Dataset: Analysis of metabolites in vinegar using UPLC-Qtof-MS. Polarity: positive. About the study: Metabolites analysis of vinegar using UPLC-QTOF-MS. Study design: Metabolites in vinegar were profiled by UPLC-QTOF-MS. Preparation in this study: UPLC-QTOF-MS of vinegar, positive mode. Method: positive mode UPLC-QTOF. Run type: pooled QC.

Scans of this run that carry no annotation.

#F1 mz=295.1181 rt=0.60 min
86.0590 Th / 4
100.0749 Th / 7
133.0637 Th / 14
212.2390 Th / 25
230.2483 Th / 18
254.2481 Th / 100
272.2552 Th / 17

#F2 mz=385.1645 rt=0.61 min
69.0328 Th / 19
81.0338 Th / 9
83.0486 Th / 16
99.0425 Th / 7
111.0436 Th / 15
119.0497 Th / 100
121.0645 Th / 7
129.0546 Th / 41
137.0597 Th / 5
295.2054 Th / 11

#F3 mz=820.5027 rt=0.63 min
133.0858 Th / 3
177.1115 Th / 3
329.1905 Th / 2
373.2185 Th / 2
477.2839 Th / 4
595.3471 Th / 9
655.3864 Th / 2
699.4161 Th / 31
803.4816 Th / 40
820.5067 Th / 100

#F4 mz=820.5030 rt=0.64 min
177.1125 Th / 5
329.1896 Th / 4
373.2180 Th / 4
551.3245 Th / 10
595.3456 Th / 6
655.3851 Th / 10
672.4133 Th / 6
699.4169 Th / 34
803.4803 Th / 41
820.5065 Th / 100

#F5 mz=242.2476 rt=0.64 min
138.0539 Th / 4
144.0440 Th / 51
148.0389 Th / 71
162.0542 Th / 100
166.0477 Th / 9
212.2389 Th / 16
242.2472 Th / 5

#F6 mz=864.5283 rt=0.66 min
133.0847 Th / 2
477.2834 Th / 3
595.3480 Th / 5
639.3821 Th / 3
699.4138 Th / 8
716.4465 Th / 11
743.4491 Th / 15
847.5035 Th / 25
847.6024 Th / 5
864.5364 Th / 100

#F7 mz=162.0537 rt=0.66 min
89.0388 Th / 13
116.0498 Th / 17
144.0459 Th / 100
162.0550 Th / 12

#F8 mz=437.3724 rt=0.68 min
357.3183 Th / 7
367.3015 Th / 16
375.3295 Th / 6
384.3278 Th / 39
385.3132 Th / 100
402.3387 Th / 64
403.3230 Th / 38
419.3634 Th / 4
420.3520 Th / 9
437.3771 Th / 5

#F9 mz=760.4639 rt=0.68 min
89.0594 Th / 2
133.0854 Th / 8
177.1118 Th / 6
225.1278 Th / 2
373.2172 Th / 7
617.4304 Th / 3
634.4546 Th / 2
639.3769 Th / 23
743.4427 Th / 55
760.4703 Th / 100

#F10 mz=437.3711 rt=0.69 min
276.2321 Th / 5
357.3140 Th / 5
367.2985 Th / 15
375.3291 Th / 8
384.3249 Th / 44
385.3125 Th / 100
402.3374 Th / 70
403.3200 Th / 41
420.3453 Th / 7
437.3753 Th / 4

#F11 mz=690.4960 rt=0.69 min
133.0850 Th / 35
173.1169 Th / 17
191.1275 Th / 25
249.1691 Th / 25
307.2120 Th / 21
365.2494 Th / 17
459.2773 Th / 100
658.5065 Th / 95
673.4745 Th / 98
690.5031 Th / 59

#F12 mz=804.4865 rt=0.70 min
89.0582 Th / 2
105.0683 Th / 1
133.0856 Th / 4
177.1108 Th / 2
225.1268 Th / 2
373.2133 Th / 3
677.5464 Th / 13
683.4053 Th / 9
787.4670 Th / 38
804.4958 Th / 100

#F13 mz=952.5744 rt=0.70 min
133.0853 Th / 1
329.1905 Th / 1
477.2783 Th / 1
683.4018 Th / 1
787.4630 Th / 4
804.4922 Th / 13
831.4874 Th / 3
935.5578 Th / 13
949.6202 Th / 1
952.5854 Th / 100

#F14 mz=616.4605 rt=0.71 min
89.0589 Th / 48
133.0856 Th / 76
141.1630 Th / 17
177.1114 Th / 48
221.1381 Th / 19
265.1656 Th / 10
273.2435 Th / 12
459.2813 Th / 78
599.4390 Th / 100
616.4672 Th / 100

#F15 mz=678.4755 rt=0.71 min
89.0592 Th / 3
133.0845 Th / 9
177.1104 Th / 4
291.2337 Th / 8
335.2567 Th / 4
535.3181 Th / 4
657.5208 Th / 5
661.4332 Th / 8
661.4587 Th / 33
675.5326 Th / 100

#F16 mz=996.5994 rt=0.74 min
727.4256 Th / 3
831.4911 Th / 20
848.5200 Th / 86
979.5851 Th / 8
996.6135 Th / 100

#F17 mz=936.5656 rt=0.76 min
177.1110 Th / 1
373.2180 Th / 1
815.4804 Th / 1
875.5231 Th / 4
892.5448 Th / 20
919.5471 Th / 12
936.5740 Th / 100

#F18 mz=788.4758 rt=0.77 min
89.0582 Th / 3
133.0846 Th / 5
177.1111 Th / 4
221.1371 Th / 2
269.1552 Th / 2
591.3586 Th / 5
731.5150 Th / 26
748.5417 Th / 81
771.4575 Th / 32
788.4832 Th / 100

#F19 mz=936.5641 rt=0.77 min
133.0847 Th / 1
635.3871 Th / 1
775.5457 Th / 8
792.5715 Th / 37
815.4808 Th / 1
919.5474 Th / 11
936.5733 Th / 100

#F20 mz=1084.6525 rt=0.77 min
919.5380 Th / 11
936.5720 Th / 86
1067.6079 Th / 3
1084.6639 Th / 100

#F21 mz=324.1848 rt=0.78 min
95.0840 Th / 6
122.0581 Th / 4
141.0677 Th / 72
142.0723 Th / 100
143.0754 Th / 33
149.0232 Th / 3
190.0787 Th / 4
196.0958 Th / 3
215.1136 Th / 3
222.1546 Th / 7

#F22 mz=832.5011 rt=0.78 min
89.0585 Th / 1
133.0853 Th / 2
177.1120 Th / 2
221.1370 Th / 1
269.1547 Th / 1
635.3868 Th / 2
775.5426 Th / 12
792.5693 Th / 52
815.4837 Th / 23
832.5081 Th / 100

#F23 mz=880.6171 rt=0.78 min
89.0581 Th / 1
133.0850 Th / 1
177.1112 Th / 1
679.4116 Th / 1
723.4436 Th / 1
819.5692 Th / 4
836.5947 Th / 24
863.5947 Th / 11
880.6238 Th / 100

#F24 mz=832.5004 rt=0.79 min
133.0854 Th / 2
177.1122 Th / 2
227.1989 Th / 1
269.1508 Th / 2
307.9743 Th / 2
313.1809 Th / 1
362.9909 Th / 6
549.0558 Th / 12
815.4819 Th / 22
832.5079 Th / 100

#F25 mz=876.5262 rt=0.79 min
89.0578 Th / 1
133.0841 Th / 1
177.1104 Th / 1
269.1540 Th / 1
819.5609 Th / 3
819.5912 Th / 2
836.5950 Th / 33
859.5066 Th / 16
876.5345 Th / 100

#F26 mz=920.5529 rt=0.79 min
133.0835 Th / 1
863.5963 Th / 4
880.6226 Th / 30
903.5338 Th / 11
920.5614 Th / 100

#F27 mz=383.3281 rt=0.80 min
102.0956 Th / 3
135.1119 Th / 8
145.1022 Th / 4
173.1298 Th / 5
203.1761 Th / 6
227.1811 Th / 5
312.3246 Th / 52
356.3644 Th / 7
365.3222 Th / 17
374.3631 Th / 100

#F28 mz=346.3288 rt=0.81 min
70.0631 Th / 3
88.0749 Th / 6
102.0916 Th / 5
256.2651 Th / 12
257.2660 Th / 12
258.2700 Th / 55
284.2956 Th / 100
302.3011 Th / 10
320.3082 Th / 66
328.3232 Th / 9

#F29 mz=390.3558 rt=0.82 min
256.2659 Th / 2
257.2665 Th / 2
258.2690 Th / 7
266.2812 Th / 4
284.2947 Th / 5
301.2900 Th / 2
302.2931 Th / 14
328.3204 Th / 62
364.3282 Th / 20
390.3576 Th / 100

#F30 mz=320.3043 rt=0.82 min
88.0746 Th / 5
102.0904 Th / 3
256.2642 Th / 100
257.2661 Th / 6
258.2705 Th / 25
300.2899 Th / 9
302.2947 Th / 2
318.3015 Th / 71
320.3064 Th / 27
